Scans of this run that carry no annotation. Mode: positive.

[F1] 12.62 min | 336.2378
minor (<10%): 118.9816, 119.8959, 137.1117, 139.1455, 149.1309, 195.2132, 196.1159, 217.1485, 218.1246, 219.0024, 235.1624, 235.9983, 252.2022, 261.1649, 263.2227, 264.1278, 268.3191, 272.1989, 273.2156, 274.2994, 276.1223, 277.1336, 278.2530, 280.2083, 292.1251, 293.3432, 294.2854, 295.0400, 301.2450, 304.1772, 308.1348, 320.1204
major (>10%): 290.3416, 291.1333, 318.2304, 319.2673

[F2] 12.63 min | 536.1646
minor (<10%): 223.0633, 225.0428, 239.0947, 283.0306, 326.9658, 341.0170, 355.0695, 417.8574, 452.2906
major (>10%): 149.0447, 167.0552, 221.0843, 281.0508, 299.0614, 344.9762, 359.0282, 415.0361

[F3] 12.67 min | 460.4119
minor (<10%): 123.0431, 183.0296, 209.1321, 301.1708, 322.3349, 325.3347, 330.2635, 338.7232, 340.3148, 344.1646, 347.4100, 350.3184, 353.2762, 355.2634, 358.2931, 375.2895, 397.2895, 400.2424, 401.2506, 402.1810, 403.3381, 405.2642, 415.2357, 416.2368, 417.3336, 419.1163, 424.3498, 425.2858, 444.2478
major (>10%): 140.1377, 321.3134, 348.3495, 349.2870, 404.2973, 442.3343, 443.2936

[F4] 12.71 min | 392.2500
minor (<10%): 207.1125, 224.1389, 290.1842, 306.1811, 307.1848
major (>10%): 308.1968, 374.2436, 392.2537

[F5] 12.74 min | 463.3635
minor (<10%): 128.8921, 137.9269, 165.0404, 187.1671, 269.2007, 307.1385, 309.3567, 341.3850, 343.2113, 347.3067, 349.3416, 350.3798, 357.4322, 365.3079, 375.4190, 383.2440, 387.2795, 389.3107, 390.3452, 391.2965, 406.1453, 407.3008, 417.4499, 419.4326, 421.2112, 428.3748, 432.4252, 433.4773, 458.0786
major (>10%): 376.3258, 403.2166, 405.2751, 427.4362, 445.3598, 446.1835, 455.1146

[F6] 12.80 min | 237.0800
minor (<10%): 134.9784, 152.9889, 219.1374, 219.1737
major (>10%): 116.9679, 195.0358, 237.0831

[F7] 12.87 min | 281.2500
minor (<10%): 123.0873, 127.1258, 133.1397, 137.1000, 139.1535, 141.1628, 149.1437, 150.0689, 151.0432, 153.1958, 155.0425, 161.1798, 163.1471, 167.2007, 169.1996, 179.1732, 181.1575, 182.1765, 193.1816, 197.1372, 205.0636, 211.1242, 219.2522, 223.2117, 224.2369, 225.1899, 235.1878, 239.2445, 249.2674, 253.2458, 264.2781
major (>10%): 206.0536, 207.0785, 221.1068, 245.2156, 263.2313

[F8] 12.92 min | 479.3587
minor (<10%): 233.2149, 270.1788, 273.1451, 294.1005, 307.2307, 321.2956, 335.2431, 341.2475, 358.2092, 361.2937, 367.3403, 375.3154, 376.2868, 378.4093, 379.3334, 388.3786, 391.3362, 393.0236, 405.3307, 417.4366, 420.2139, 422.1487, 433.3231, 435.3390, 437.3016, 442.8470, 443.4672, 444.4014, 460.0099, 463.1056, 470.4387
major (>10%): 392.2426, 419.2616, 421.3020, 461.2966, 462.2556

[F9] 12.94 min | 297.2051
minor (<10%): 113.0354, 123.1100, 127.0696, 141.0811, 149.0661, 155.0981, 157.0737, 165.2113, 171.0758, 181.1146, 183.1177, 191.1194, 195.0853, 197.0802, 205.1543, 209.1060, 211.1366, 219.2128, 221.2332, 223.1688, 225.2302, 237.1159, 239.2103, 241.1585, 247.1466, 255.1106, 265.1718, 269.0312, 280.2523, 281.0543
major (>10%): 233.1232, 251.2106, 261.1709, 279.1814

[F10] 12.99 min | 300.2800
minor (<10%): 123.1164, 149.0595, 177.0909, 178.0941, 244.2135, 291.7639
major (>10%): 140.1432, 263.7329, 300.2770

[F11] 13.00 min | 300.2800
minor (<10%): 141.1409, 177.1730, 178.0651, 200.1277, 226.2395, 244.2575, 264.7922, 282.3422, 283.2955
major (>10%): 140.1160, 263.7556, 291.8418

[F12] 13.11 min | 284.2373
minor (<10%): 111.1431, 114.1125, 124.1468, 125.1135, 135.1036, 139.0428, 141.9961, 153.1875, 154.1170, 163.1713, 184.1060, 186.1874, 187.2120, 202.1873, 205.1802, 210.1339, 213.2263, 221.2327, 223.0858, 227.1670, 228.1137, 234.2753, 237.1808, 240.1456, 242.9286, 252.2255, 257.3050, 268.2244
major (>10%): 224.1809, 238.2174, 242.2736, 248.3114, 256.2531, 266.2560, 267.3010

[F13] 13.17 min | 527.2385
minor (<10%): 174.1545, 207.0917, 267.2251, 309.2397, 329.3022, 341.2122, 347.2313, 387.2035, 393.3281, 397.2439, 398.8976, 438.0880, 443.4447, 448.4238, 453.3680, 462.8861, 468.1129, 470.3112, 494.7284, 495.4163, 511.1802
major (>10%): 367.3559, 369.2181, 407.3313, 427.1602, 437.4766, 451.2857, 467.3171, 469.4510, 471.4134, 483.3455, 484.2136, 485.1194, 491.7047, 509.4156, 510.3285

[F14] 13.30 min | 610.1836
minor (<10%): 93.8593, 184.0724, 223.0620, 225.0426, 266.9972, 268.9785, 326.9658, 339.0365, 341.0148, 359.0286, 373.0819, 415.0370, 553.1583, 553.4337
major (>10%): 149.0446, 167.0552, 221.0841, 239.0947, 281.0507, 285.0092, 299.0613, 344.9757, 355.0695, 400.9843, 418.9948

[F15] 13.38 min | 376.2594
minor (<10%): 97.0796, 256.3036, 262.2391, 278.3084, 288.2122, 304.2435, 313.2296, 316.0568, 334.7634, 344.2806, 348.2237, 367.0442
major (>10%): 209.1685, 292.2007, 293.1441, 302.1844, 341.2493, 358.2360, 359.1904, 367.8080

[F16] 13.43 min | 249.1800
minor (<10%): 99.1279, 109.0932, 123.1260, 127.0856, 133.1085, 137.0769, 147.0545, 150.0835, 151.0992, 153.0879, 163.0917, 165.1276, 167.0580, 171.1600, 176.1428, 177.1335, 178.1873, 189.0750, 191.1740, 192.1142, 203.1313, 205.1740, 207.2614, 221.1404, 229.2214, 230.1655, 232.2136
major (>10%): 118.0576, 132.0836, 135.0659, 149.1210, 161.0712, 175.0775, 179.0723, 193.0969, 231.1545

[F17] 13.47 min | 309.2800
minor (<10%): 109.0743, 127.1544, 137.1470, 149.1516, 155.1397, 161.1551, 163.1764, 167.0867, 169.2166, 177.1479, 179.2196, 181.0847, 191.2004, 193.1848, 195.1703, 203.1732, 208.2032, 209.2074, 217.2377, 221.1804, 225.1494, 231.2143, 233.2928, 235.1330, 237.2383, 245.2913, 249.1656, 251.2209, 253.2901, 263.1957, 267.0720, 277.2762, 292.3023
major (>10%): 151.1068, 273.2199, 291.2606

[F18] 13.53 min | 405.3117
minor (<10%): 137.9612, 149.0456, 151.0945, 153.1456, 155.1289, 170.9892, 237.2999, 247.2262, 261.2657, 275.2708, 277.3231, 279.3217, 283.3478, 289.3265, 293.2709, 304.3223, 319.2252, 320.3034, 321.2259, 330.2853, 331.1962, 345.3390, 347.2877, 348.3073, 349.2914, 359.3719, 361.2717, 369.1884, 373.3952, 377.2295, 388.3531, 396.8021
major (>10%): 169.1198, 170.1251, 387.2995

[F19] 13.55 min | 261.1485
minor (<10%): 81.0946, 97.1263, 121.1176, 124.8726, 127.1306, 139.1798, 141.1252, 147.1102, 150.8754, 155.1964, 173.1354, 175.2007, 177.2046, 183.1942, 187.1821, 189.2221, 191.0903, 191.9197, 200.1052, 204.1174, 215.2668, 217.1545, 218.1689, 229.2578, 242.2458
major (>10%): 149.1629, 163.1900, 201.2165, 203.1570, 205.1550, 219.2591, 243.2281, 244.0882

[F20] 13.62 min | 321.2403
minor (<10%): 123.1344, 127.0585, 151.1420, 156.1914, 163.1275, 165.1390, 175.1417, 177.1934, 179.0976, 181.1241, 195.1697, 203.1947, 205.1293, 207.1999, 209.1794, 215.1775, 219.2007, 223.1158, 227.1769, 237.1712, 245.2101, 247.1153, 251.2560, 261.2366, 265.2599, 275.2387, 277.2295, 279.2472, 285.2988, 293.2214
major (>10%): 191.0909, 235.1334, 263.2463, 303.1920, 303.9701, 321.2407

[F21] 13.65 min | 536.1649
minor (<10%): 223.0631, 225.0420, 239.0946, 283.0304, 297.0822, 320.9178, 326.9637, 341.0167, 355.0692, 358.8443, 417.8567, 451.8578, 476.8700, 503.1070
major (>10%): 149.0446, 167.0551, 221.0841, 281.0506, 299.0611, 344.9759, 359.0279, 415.0358

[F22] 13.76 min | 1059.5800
major (>10%): 327.1716, 371.6613, 472.2785, 611.4346, 615.2770, 635.1104, 691.3676, 706.1985, 719.6279, 743.1941, 747.5310, 750.6150, 768.6355, 779.5629, 801.9351, 895.7194, 909.2744, 927.4984, 938.6317, 941.7302, 943.8861, 946.2140, 949.5581, 955.1536, 972.4586, 975.3761, 999.6041, 1001.5471, 1006.4655, 1023.7128, 1027.4296, 1028.9581, 1032.1349, 1041.4093, 1042.3932, 1051.1415

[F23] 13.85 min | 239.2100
minor (<10%): 109.1179, 111.0890, 123.1634, 125.0919, 126.1276, 127.1323, 133.0298, 137.1049, 138.0652, 140.1402, 149.1042, 151.1310, 155.1022, 156.1809, 164.0874, 165.1901, 166.0925, 177.1624, 178.1364, 179.0989, 180.2311, 181.1824, 182.9618, 193.1746, 195.0656, 197.1627, 203.1552, 207.2181, 211.1510
major (>10%): 124.0915, 139.0791, 167.1181, 182.1232, 196.2093, 221.1486, 222.0869

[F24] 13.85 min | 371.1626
minor (<10%): 95.0851, 118.9833, 121.0646, 123.1167, 135.0800, 149.0592, 150.0629, 159.0143, 175.0152, 184.8561, 191.1065, 192.1092, 192.8976, 193.0875, 193.1138, 221.1171, 231.0527, 231.0777, 255.1201, 268.2635, 268.9500, 300.1885, 310.9972, 324.1332, 325.1432, 352.3544
major (>10%): 116.9677, 195.0356, 371.1618

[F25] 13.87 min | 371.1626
minor (<10%): 123.0590, 129.1437, 140.1000, 147.0750, 149.0874, 195.0512, 205.1132, 231.1032, 241.1790, 247.2575, 248.2567, 249.2269, 253.2096, 255.1862, 269.2424, 283.2122, 295.0982, 297.2030, 299.2506, 313.2301, 323.2791, 327.1968, 335.3343, 339.3322, 341.3003, 351.0394, 355.1809
major (>10%): 221.1191, 259.2238, 268.3084, 311.1414, 315.1843, 325.2181, 329.1111, 353.2026, 354.2177

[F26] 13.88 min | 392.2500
minor (<10%): 106.8892, 169.1339, 171.1448, 207.1120, 237.1109, 289.1755, 290.1815, 306.1802, 374.3114
major (>10%): 170.1413, 307.1844, 308.1971, 374.2431, 392.2494

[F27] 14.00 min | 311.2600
minor (<10%): 95.1306, 109.0234, 112.0907, 123.0491, 135.1004, 149.0950, 151.1296, 153.0696, 155.1794, 163.1641, 165.1737, 167.2163, 169.1898, 177.1749, 189.1032, 191.2248, 193.1425, 197.1202, 209.1273, 211.1857, 219.2302, 223.2159, 233.1808, 237.1586, 247.2871, 251.2137, 253.1355, 255.2045, 257.2133, 269.2519, 279.1940, 281.8296, 283.1524
major (>10%): 265.1790, 275.3065, 293.2383

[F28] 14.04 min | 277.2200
minor (<10%): 109.0959, 113.0479, 123.1172, 125.1560, 127.1084, 132.1672, 135.1236, 137.1276, 146.1747, 149.0240, 151.1235, 155.1896, 161.1456, 163.1408, 165.1298, 175.1796, 177.1525, 179.0533, 189.1609, 191.2168, 195.1011, 201.1237, 203.1143, 205.1483, 207.0269, 217.1609, 219.1785, 231.1428, 233.2259, 235.2894, 241.1723, 249.2410, 260.1053
major (>10%): 193.1215, 221.1394, 259.1795

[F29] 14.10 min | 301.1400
minor (<10%): 109.0884, 135.1088, 139.1558, 149.0276, 179.1887, 185.1200, 189.1880, 199.1629, 201.0346, 205.1236, 209.1981, 213.0263, 217.0935, 227.2489, 229.2437, 231.1219, 241.1099, 243.1752, 244.1740, 255.2685, 257.2019, 258.1697, 271.3202, 273.1998, 284.2427, 292.8725
major (>10%): 138.1450, 140.0954, 141.1442, 240.2305, 245.1053, 259.2700, 263.8925, 264.9674, 283.1606, 292.0305

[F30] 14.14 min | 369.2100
minor (<10%): 123.1122, 141.1172, 179.1239, 191.1633, 205.2169, 219.1486, 225.1726, 231.2152, 232.1372, 233.1852, 239.1002, 243.2052, 246.2004, 248.0521, 249.2660, 267.1552, 281.1961, 283.2076, 295.2577, 296.2803, 297.2431, 299.1988, 307.3093, 309.2121, 311.1185, 323.2564, 327.1495, 333.3829, 338.0429, 341.2252, 352.2294
major (>10%): 149.0323, 247.1126, 313.1915, 337.1286, 351.2390

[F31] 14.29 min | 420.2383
minor (<10%): 123.1520, 215.1892, 224.1183, 236.9856, 275.2697, 276.2091, 281.3023, 288.1023, 313.1419, 319.3147, 321.3458, 322.3479, 325.1779, 339.1814, 343.2330, 347.0347, 357.2076, 360.3380, 362.4084, 363.3726, 374.3520, 375.3738, 379.9614, 384.3893, 389.3762, 401.2330, 404.1223
major (>10%): 402.3764, 403.2370

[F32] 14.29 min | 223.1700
minor (<10%): 134.0679, 139.0750, 145.0646, 148.0837, 152.0782, 153.0905, 162.0992, 164.9574, 166.0938, 176.1150, 194.1253, 204.1463, 205.1480
major (>10%): 223.1698

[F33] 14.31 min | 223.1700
minor (<10%): 79.0769, 101.0540, 109.1161, 113.0525, 121.1177, 123.1093, 125.0874, 135.1526, 137.1409, 139.1671, 140.1155, 140.8335, 147.1720, 148.1034, 151.1532, 153.1494, 161.1562, 163.1669, 167.1163, 179.2095, 181.0829, 187.0671, 191.1033, 193.1284, 194.1552, 195.2092, 204.1822, 207.1233
major (>10%): 149.1389, 165.1945, 166.1824, 177.0337, 205.1490

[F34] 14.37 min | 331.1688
minor (<10%): 133.1413, 163.1415, 165.1742, 167.0105, 179.1377, 191.2077, 193.1849, 201.0855, 203.1919, 207.1229, 209.0622, 211.0307, 215.2585, 217.2419, 219.1735, 231.1865, 243.2738, 247.2369, 253.0148, 255.2110, 257.2322, 259.1893, 261.3203, 273.3105, 275.2748, 285.2997, 287.2108, 289.2323, 295.8875, 299.1994, 303.2603
major (>10%): 149.0925, 271.3287, 295.1342, 313.2074, 314.2690

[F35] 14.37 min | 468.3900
minor (<10%): 97.1011, 99.1167, 100.1116, 106.8906, 111.1167, 113.1324, 117.0905, 125.0312, 131.0698, 135.1005, 151.0968, 169.1939, 195.1222, 199.0744, 213.1816, 213.2199, 221.1374, 227.1980, 239.1491, 297.0403, 301.2733, 303.1580, 363.3070, 383.1126, 407.3368, 433.3319
major (>10%): 133.0856, 149.0228, 177.1118, 184.0729, 217.0853, 235.0960, 257.2469, 283.1746, 401.1220, 451.3616

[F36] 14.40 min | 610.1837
minor (<10%): 167.0552, 225.0424, 266.9979, 268.9785, 344.9758, 359.0295, 373.0799, 400.9839, 415.0357, 418.9945, 489.0540
major (>10%): 149.0446, 221.0840, 239.0945, 281.0505, 285.0090, 299.0612, 355.0695

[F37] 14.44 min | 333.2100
minor (<10%): 137.1722, 151.1483, 163.1252, 165.0982, 179.1630, 195.2365, 201.2142, 203.1765, 205.2140, 209.2358, 219.2717, 221.1354, 231.2341, 233.2405, 241.2858, 245.2428, 249.1835, 269.3013, 271.2945, 273.2725, 277.2658, 289.3272, 291.3613, 297.2156, 316.3069
major (>10%): 135.0629, 149.0655, 183.1909, 189.1110, 193.1990, 257.2174, 259.2885, 275.1708, 287.2355, 305.2672, 315.2807

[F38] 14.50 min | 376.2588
minor (<10%): 99.0993, 113.0686, 157.0972, 171.0930, 182.2011, 209.1391, 210.1689, 222.2057, 230.1729, 246.1916, 250.1586, 255.1976, 261.0572, 264.1958, 274.1314, 276.2771, 291.1425, 299.9650, 304.3636, 316.2578, 317.1558, 320.2278, 323.3579, 330.3451, 332.1888, 344.3068, 348.3951, 361.1761
major (>10%): 292.2058, 293.3122, 302.2463, 318.2607, 340.3297, 341.3166, 358.3158, 359.2605

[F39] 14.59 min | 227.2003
minor (<10%): 97.1244, 99.1345, 113.0676, 123.1533, 127.1053, 129.1048, 139.1416, 143.1696, 153.1456, 157.0932, 167.1773, 171.1457, 183.0630, 185.1805, 192.0707, 195.2435, 199.1383, 210.1102
major (>10%): 169.1461, 181.2110, 191.1498, 209.1487

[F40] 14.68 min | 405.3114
minor (<10%): 155.0571, 163.0476, 219.2238, 257.1231, 265.0585, 275.1934, 277.1269, 279.2192, 293.2039, 299.2077, 303.2036, 307.2183, 311.9097, 319.3139, 321.1327, 329.2134, 331.3063, 342.2141, 345.2548, 346.1381, 349.2435, 359.3409, 361.3839, 369.2363, 375.2224, 377.2919, 389.1117, 396.8063
major (>10%): 169.0280, 170.1095, 237.2534, 304.1339, 347.3287, 348.2498, 387.2624, 388.1982

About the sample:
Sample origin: Homo sapiens
Instrument: LTQ Orbitrap Velos
Preparation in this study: MPLEx chloroform/methanol extraction; lipid (organic) phase analysed by LC-MS/MS on LTQ Orbitrap Velos, positive mode, HSS T3 column.
Sample: treatment: icMERS-CoV infection; material: primary human airway epithelial cells; time: 0 h; extract: MPLEx chloroform/methanol, organic phase; method: lipidomics, positive mode, LTQ Orbitrap Velos, HSS T3 column
Project: Primary human airway epithelial cells lipidome response to an icMERS coronavirus
Tags: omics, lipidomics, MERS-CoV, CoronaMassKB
